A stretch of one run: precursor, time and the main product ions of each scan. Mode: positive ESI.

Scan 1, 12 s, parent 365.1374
252.9700	151,
250.9386	439,
236.9626	177,
235.9621	143,
234.9608	999,
232.9279	384,
220.9832	246,
219.9866	270,
218.9827	850,
217.9565	124,
216.9505	489,
214.9180	207,
206.9693	164,
200.9737	253,
198.9397	230,
194.9505	127,
190.9908	199,
188.9580	127,
176.9397	157,
162.9931	134,
158.9272	229,
84.9600	289

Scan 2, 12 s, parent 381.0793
381.0800	999,
204.0611	24,
203.0530	574

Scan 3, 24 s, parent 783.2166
343.1250	133,
326.1164	62,
325.1133	404,
164.0643	96,
163.0604	999,
145.0486	275,
127.0392	85,
91.0396	44

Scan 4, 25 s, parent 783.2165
343.1243	111,
325.1122	322,
164.0625	83,
163.0598	999,
145.0494	288,
127.0391	53

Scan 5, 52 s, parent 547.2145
365.1065	171,
206.1003	40,
205.0979	265,
189.0743	55,
188.0710	999,
170.0578	41,
159.0905	56,
146.0600	97,
118.0630	44

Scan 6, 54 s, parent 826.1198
644.0100	103,
623.0322	155,
622.0281	999,
206.0979	42,
205.0974	100,
203.0519	60,
188.0694	297

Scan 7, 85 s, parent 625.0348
623.0317	178,
622.0289	999,
558.0167	44,
540.0055	117,
477.9893	48

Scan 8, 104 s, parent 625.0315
623.0324	179,
622.0291	999,
540.0060	113,
477.9891	43

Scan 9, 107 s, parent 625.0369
623.0320	180,
622.0286	999,
540.0056	117,
477.9898	45

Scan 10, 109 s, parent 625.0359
623.0316	175,
622.0294	999,
558.0164	42,
540.0062	116,
477.9892	40

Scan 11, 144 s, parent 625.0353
623.0323	175,
622.0292	999,
540.0062	115

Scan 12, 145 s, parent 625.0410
623.0325	176,
622.0294	999,
558.0167	41,
540.0063	111,
477.9893	44

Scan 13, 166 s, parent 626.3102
624.0329	301,
623.0318	999,
622.0319	56,
559.0165	59,
541.0090	107

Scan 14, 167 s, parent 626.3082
624.0327	251,
623.0316	999,
622.0270	62,
541.0092	127,
384.2748	68

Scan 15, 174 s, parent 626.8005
625.0384	107,
624.0347	999,
623.0317	410,
542.0059	60,
541.0077	81,
513.3191	49,
385.2559	117,
368.2298	53,
175.1180	42

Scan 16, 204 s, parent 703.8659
645.0144	67,
644.0152	197,
440.2408	56,
245.1349	169,
244.1296	999,
147.0764	113

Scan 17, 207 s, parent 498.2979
443.2628	122,
426.2406	104,
425.2415	94,
424.2209	99,
423.2402	90,
408.2151	68,
344.1949	106,
327.1672	79,
326.1856	150,
304.1995	88,
245.1336	154,
244.1290	999,
227.1019	140,
216.1003	115,
215.1158	65,
198.1215	82,
197.1292	88,
183.1508	65,
147.0769	539,
130.0477	128,
129.1018	299,
84.0822	76

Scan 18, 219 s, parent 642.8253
629.3218	54,
529.2777	44,
528.2788	41,
401.2028	53,
303.1368	187,
302.1360	999,
241.1280	46,
205.0822	108,
155.0822	159,
127.0866	68

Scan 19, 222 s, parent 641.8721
303.1281	43,
245.1324	121,
244.1293	999,
227.1027	62,
216.1348	54,
216.0998	41,
201.1233	78,
173.1291	115,
147.0762	223,
130.0499	48

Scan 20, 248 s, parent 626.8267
625.0381	115,
624.0341	999,
623.0320	465,
600.3092	66,
599.8073	50,
585.3079	120,
584.8002	78,
542.0059	63,
541.0142	99,
478.9924	59,
351.2077	54,
326.1689	105,
269.1501	123,
249.1225	70,
245.1266	56,
234.1339	72,
227.1019	127,
221.1291	114,
217.1328	91,
216.1210	87,
204.1320	80,
170.0804	54

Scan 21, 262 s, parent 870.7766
799.9048	41,
799.4102	76,
798.9062	46,
694.3400	42,
526.2748	87,
488.2533	41,
485.1510	114,
467.1412	122,
396.2406	48,
395.2301	102,
367.2358	53,
342.1858	203,
341.1820	999,
324.1541	46,
245.1304	76,
244.1292	450,
239.0664	51,
120.0791	47

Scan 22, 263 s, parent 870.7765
799.9139	63,
799.4104	83,
798.9135	91,
673.3328	56,
526.2670	62,
488.2570	54,
485.1537	133,
467.1395	98,
395.2263	76,
342.1858	264,
341.1817	999,
296.1607	73,
245.1321	91,
244.1280	488,
227.1763	48,
195.1134	45,
147.0765	148,
120.0756	56

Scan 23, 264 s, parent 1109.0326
1109.0316	642,
1006.4850	64,
952.4673	83,
951.9620	167,
951.4610	324,
950.9613	337,
845.9062	83,
845.4118	97,
737.3840	78,
546.2718	106,
527.2485	120,
422.2386	156,
416.2347	249,
415.2338	999,
413.2038	83,
394.2472	73,
318.1799	97,
316.1510	126,
212.1039	440,
211.1451	268,
184.1072	84,
183.1495	156

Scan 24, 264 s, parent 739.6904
422.2346	85,
415.2298	220,
413.2027	85,
394.2476	101,
318.1824	80,
316.1535	137,
309.1538	98,
212.1026	490,
211.1425	182,
206.1031	88,
205.0975	480,
203.0666	112,
189.0742	133,
188.0705	999,
184.1072	140,
183.1488	391,
175.0727	90,
167.0831	128,
159.0907	220,
146.0597	190,
129.1046	88,
86.0954	123

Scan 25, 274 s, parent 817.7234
550.2493	249,
533.2446	114,
522.2538	165,
438.1691	104,
437.1669	569,
422.2419	83,
419.1601	84,
415.2346	416,
318.1756	138,
235.1078	339,
212.1008	249,
211.1448	195,
208.1188	183,
207.1131	530,
205.0969	386,
189.0736	80,
188.0708	999,
183.1488	339,
173.1309	89,
159.0922	161,
146.0575	109,
120.0817	192

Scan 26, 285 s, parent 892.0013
892.0043	868,
799.4832	146,
730.3699	209,
681.9218	341,
681.4227	384,
617.2938	150,
422.1747	189,
421.1707	750,
404.1501	160,
342.2382	501,
328.2245	166,
310.2094	152,
293.1320	211,
292.1293	999,
275.1025	209,
264.1359	157,
211.1472	231,
197.1280	253,
183.1488	138,
181.0964	427,
169.1353	321,
136.0760	613

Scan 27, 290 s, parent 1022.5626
1022.5670	314,
1013.5538	265,
1013.0546	228,
996.5497	290,
996.0519	687,
995.5463	966,
995.0439	825,
981.0430	240,
980.5395	319,
980.0396	389,
730.9525	243,
547.2022	232,
530.1929	273,
529.1931	999,
511.1811	285,
499.1829	709,
441.3064	537,
400.1493	530,
382.1399	283,
372.1557	229,
370.1393	373,
231.1705	241

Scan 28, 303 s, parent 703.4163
648.3425	165,
647.3422	352,
534.2570	145,
518.2967	135,
421.1730	396,
405.2158	154,
390.2398	204,
292.1293	631,
258.1077	228,
249.1629	118,
231.1707	642,
230.1134	139,
228.1806	125,
227.1752	699,
211.1440	237,
199.1807	531,
197.1306	161,
183.1491	281,
181.0982	297,
169.1324	214,
136.0755	999,
86.0975	520

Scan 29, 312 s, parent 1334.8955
1264.7795	171,
1152.7006	414,
1151.6943	548,
1136.0760	228,
1135.5742	336,
1135.0746	222,
1094.6702	218,
800.4105	250,
799.9095	423,
799.4101	917,
798.9080	999,
731.9579	190,
731.4556	558,
730.9533	569,
694.8441	223,
694.3417	412,
693.8420	672,
673.3382	194,
526.2700	187,
441.3087	439,
231.1711	309,
211.1446	204

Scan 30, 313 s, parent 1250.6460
641.3689	280,
640.3661	999,
628.2985	124,
533.2181	106,
526.2689	111,
515.2123	143,
491.2620	116,
446.1894	147,
429.2163	131,
428.2140	509,
410.2047	148,
395.2311	102,
323.1714	184,
318.1264	145,
303.1300	107,
231.0975	424,
226.1199	106,
217.1350	114,
216.0968	281,
203.1048	281,
136.0746	101,
126.0546	110

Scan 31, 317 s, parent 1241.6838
1241.6792	538,
1152.7040	392,
1151.6915	999,
1132.0757	596,
1131.5721	748,
1131.0741	745,
1094.6732	481,
921.4951	560,
920.9944	637,
865.4510	437,
864.9527	761,
864.4508	760,
808.4121	592,
807.9053	551,
779.4022	388,
734.8754	455,
734.3734	681,
731.4542	592,
730.9526	769,
649.8258	505,
649.3221	713,
441.3087	912

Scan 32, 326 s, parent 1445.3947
1264.7733	333,
1218.5802	373,
1152.6971	658,
1151.6949	938,
1095.6754	358,
1094.6737	472,
958.5044	326,
731.9523	392,
731.4547	914,
730.9536	999,
714.3768	381,
615.8712	565,
526.2726	398,
441.3065	787,
261.0916	474,
245.1296	699,
233.0960	527,
231.1707	584,
226.1555	666,
217.1340	587,
211.1455	434,
169.1326	414

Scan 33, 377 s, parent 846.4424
438.1946	103,
437.1944	999,
416.2168	87,
415.2116	239,
281.1385	95,
135.0797	157,
120.0856	47,
119.0856	308

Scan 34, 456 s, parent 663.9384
443.2941	133,
377.2113	155,
375.1987	157,
333.1865	416,
289.1588	248,
221.1381	187,
188.1042	207,
184.0735	606,
177.1129	649,
166.0903	290,
155.0996	145,
144.0738	214,
133.0879	999,
131.0678	138,
124.0813	175,
102.0669	219,
89.0602	839,
85.1023	138

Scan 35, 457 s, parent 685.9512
683.4333	272,
622.0255	662,
289.1581	358,
177.1129	591,
144.0760	283,
133.0853	999,
89.0619	408

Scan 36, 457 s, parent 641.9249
640.4100	186,
639.4083	146,
377.2148	241,
333.1867	154,
301.2736	148,
289.1672	200,
221.1376	203,
210.1212	177,
177.1109	743,
169.1978	123,
144.0777	611,
134.0889	123,
133.0850	999,
131.0687	125,
89.0595	528

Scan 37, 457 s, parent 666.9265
666.9177	999,
385.2517	60,
333.1881	58,
289.1613	80,
184.0742	203,
177.1121	150,
166.0909	83,
133.0849	186

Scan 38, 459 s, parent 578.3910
576.8647	142,
576.3568	235,
575.8566	535,
575.3558	609,
553.8356	155,
421.2474	252,
419.2243	287,
377.2180	395,
375.1995	157,
333.1908	412,
301.1681	209,
289.1634	261,
188.1053	151,
177.1152	386,
166.0892	231,
144.0782	445,
133.0858	999,
89.0596	656

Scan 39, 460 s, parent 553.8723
550.6323	205,
399.2737	193,
377.2177	317,
375.1976	251,
333.1914	290,
289.1639	168,
213.2205	170,
177.1131	419,
166.0914	396,
144.0780	417,
134.0896	162,
133.0848	999,
124.0806	238,
117.0896	187,
102.0676	218,
89.0596	674

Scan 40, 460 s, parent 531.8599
377.2163	313,
333.1920	478,
289.1591	414,
177.1129	760,
169.1950	269,
144.0773	619,
133.0862	999,
89.0596	733

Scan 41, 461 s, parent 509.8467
339.2288	487,
177.1128	492,
133.0874	999,
89.0606	538

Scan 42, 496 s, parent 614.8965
614.8975	999,
377.2169	76,
333.1929	59,
177.1144	74,
144.0758	55

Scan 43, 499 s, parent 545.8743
133.0862	999,
89.0593	926

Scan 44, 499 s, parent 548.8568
548.8560	999,
166.0902	56,
133.0870	118

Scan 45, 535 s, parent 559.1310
559.1317	999,
361.0263	17,
358.0687	53,
357.0685	144,
356.0689	43,
355.0703	40,
302.0611	27,
301.0592	104,
300.0617	32,
299.0626	85,
289.0040	15,
287.0071	75,
286.0163	20,
285.0067	47,
282.0518	16,
281.0490	17,
227.0421	71,
226.0468	33,
225.0447	81,
224.0641	45,
223.0634	84,
73.0482	17

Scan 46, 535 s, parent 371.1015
355.2878	82,
355.0718	49,
303.0212	75,
301.0599	52,
300.0621	85,
299.0611	575,
287.0084	209,
286.0063	172,
285.2418	395,
285.0097	999,
283.0345	108,
281.0526	171,
269.9771	80,
268.9786	200,
267.9998	82,
266.9991	202,
167.0560	150,
149.0442	156,
145.0866	442,
91.0570	189,
89.0606	60,
73.0476	112

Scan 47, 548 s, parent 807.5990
422.2983	323,
421.2912	999,
411.2982	50,
410.2976	154,
409.2937	771,
365.0970	58

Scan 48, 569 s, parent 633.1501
633.1499	999,
431.0877	20,
373.0987	28,
361.0250	34,
360.0289	21,
359.0286	29,
358.0681	38,
357.0689	174,
356.0694	69,
355.0707	74,
301.0588	66,
300.0632	38,
299.0621	71,
287.0078	48,
286.0090	27,
285.0099	42,
227.0407	38,
226.0452	23,
225.0465	61,
224.0659	20,
223.0625	86,
167.0546	17

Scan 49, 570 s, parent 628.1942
429.0892	82,
373.0892	63,
372.1005	65,
371.1021	172,
360.0289	93,
359.0283	271,
357.0667	175,
356.0706	310,
355.0697	999,
301.0619	86,
300.0619	171,
299.0623	558,
297.0821	67,
286.0099	117,
285.0091	423,
281.0513	106,
266.9995	71,
225.0431	360,
224.0655	91,
223.0638	513,
167.0555	86,
73.0477	64

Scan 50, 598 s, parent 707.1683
707.1685	999,
431.0876	21,
430.0878	11,
373.0956	19,
365.1033	10,
361.0274	42,
360.0316	21,
359.0245	19,
358.0709	13,
357.0685	56,
356.0711	41,
355.0703	43,
301.0591	21,
300.0637	31,
299.0634	34,
287.0083	18,
286.0084	16,
285.0101	29,
227.0381	12,
225.0456	16,
224.0638	19,
223.0638	31

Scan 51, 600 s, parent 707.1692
707.1684	999,
431.0851	18,
429.0921	11,
373.0962	11,
361.0264	33,
360.0283	22,
359.0281	22,
358.0703	20,
357.0680	65,
356.0718	38,
355.0693	54,
301.0598	31,
300.0646	20,
299.0610	36,
287.0061	23,
286.0127	12,
285.0081	21,
226.0459	13,
225.0447	27,
224.0640	11,
223.0630	37,
167.0549	12

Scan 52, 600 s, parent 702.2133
445.1200	72,
430.0889	102,
429.0883	186,
372.1022	118,
371.1016	239,
361.0260	89,
360.0294	129,
359.0291	569,
357.0677	185,
356.0720	374,
355.0694	999,
300.0622	175,
299.0616	630,
297.0831	126,
286.0110	81,
285.0097	376,
281.0531	108,
267.0014	76,
225.0427	297,
224.0647	87,
223.0636	409,
167.0562	108

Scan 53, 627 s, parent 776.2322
445.1203	136,
431.0856	94,
430.0869	79,
429.0904	282,
373.0957	82,
372.1013	175,
371.1011	341,
361.0273	105,
360.0305	179,
359.0304	395,
357.0661	188,
356.0703	446,
355.0697	999,
341.0196	74,
301.0621	125,
300.0609	207,
299.0622	579,
297.0849	110,
285.0107	290,
281.0526	147,
225.0424	202,
223.0625	321

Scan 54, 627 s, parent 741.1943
503.1113	84,
429.0892	143,
417.0367	97,
416.0372	103,
415.0375	290,
361.0270	116,
360.0312	180,
359.0291	602,
355.0721	214,
345.9768	86,
344.9764	151,
341.0175	112,
301.0600	142,
300.0615	280,
299.0623	999,
285.0112	114,
281.0517	179,
239.0955	274,
225.0435	245,
221.0848	117,
167.0549	296,
149.0451	291

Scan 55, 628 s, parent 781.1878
781.1877	999,
431.0879	22,
429.0894	21,
373.0925	30,
372.1036	20,
371.1010	23,
361.0264	36,
360.0301	46,
359.0280	50,
358.0674	27,
357.0682	105,
356.0710	95,
355.0685	96,
301.0608	47,
300.0628	42,
299.0622	84,
287.0074	28,
286.0098	30,
285.0116	43,
225.0426	34,
224.0641	18,
223.0632	37

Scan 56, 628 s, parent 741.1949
429.0858	99,
416.0363	116,
415.0376	231,
361.0269	118,
360.0301	173,
359.0286	565,
355.0693	179,
344.9766	161,
341.0164	103,
301.0604	144,
300.0623	269,
299.0619	999,
285.0088	133,
281.0508	187,
240.0956	70,
239.0950	312,
225.0426	217,
221.0856	87,
167.0556	325,
149.0443	287,
147.0649	70,
73.0479	64

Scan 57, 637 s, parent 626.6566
625.0342	64,
624.0336	639,
623.0303	999,
559.0161	55,
542.0098	91,
541.0116	157,
478.9924	55,
477.9899	45,
476.9903	41,
393.9625	49

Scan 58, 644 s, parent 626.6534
625.0291	77,
624.0336	513,
623.0336	999,
622.0359	58,
542.0068	86,
541.0120	167,
478.9881	54,
477.0047	44,
371.1024	51,
365.1048	51,
359.0288	66,
356.0685	68,
355.0683	147,
331.9521	43,
301.0542	40,
299.0616	129,
285.0096	171,
225.0433	99,
223.0654	90

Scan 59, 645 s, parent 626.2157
624.0330	242,
623.0315	999,
622.0301	78,
559.0203	45,
541.0107	115,
355.0712	60,
299.0612	47

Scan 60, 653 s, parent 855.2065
855.2076	999,
431.0871	52,
430.0887	40,
429.0911	56,
373.1004	99,
372.1028	68,
371.0985	71,
361.0262	51,
360.0311	87,
359.0287	118,
358.0652	44,
357.0677	164,
356.0704	176,
355.0704	258,
301.0585	57,
300.0633	43,
299.0624	138,
287.0062	34,
285.0118	97,
225.0484	39,
223.0630	63,
167.0553	36

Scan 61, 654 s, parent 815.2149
429.0833	88,
418.9929	100,
416.0374	108,
415.0364	211,
360.0296	119,
359.0291	337,
357.0672	219,
356.0702	335,
355.0705	999,
344.9790	101,
301.0610	145,
300.0628	213,
299.0619	784,
286.0108	81,
285.0115	315,
281.0495	132,
240.0979	139,
239.0952	443,
225.0433	275,
221.0844	179,
167.0546	234,
149.0453	305

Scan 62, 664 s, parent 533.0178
426.7968	51,
381.7961	102,
366.1064	162,
365.1058	999,
354.8084	59,
282.2852	73

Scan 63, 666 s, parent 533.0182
531.4843	344,
366.1141	168,
365.1054	999,
336.7994	47,
282.2811	62

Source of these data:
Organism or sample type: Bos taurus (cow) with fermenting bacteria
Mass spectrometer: maXis
Study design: Metabolite profiling of commercial and homemade yogurts, milk with yogurt culture, and organic milk from a food metabolomics class project. Samples differ by product type and brand, with a few runs of solvent blanks and standards.
This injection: brand: homemade (Horizon milk + Voskos yogurt); extract: ethanol-water (19:1); method: C18 reverse phase, positive ESI, maXis Impact; material: milk with yogurt culture
Study: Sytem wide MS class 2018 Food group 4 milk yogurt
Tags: yogurt, milk, food, GFOP
Repository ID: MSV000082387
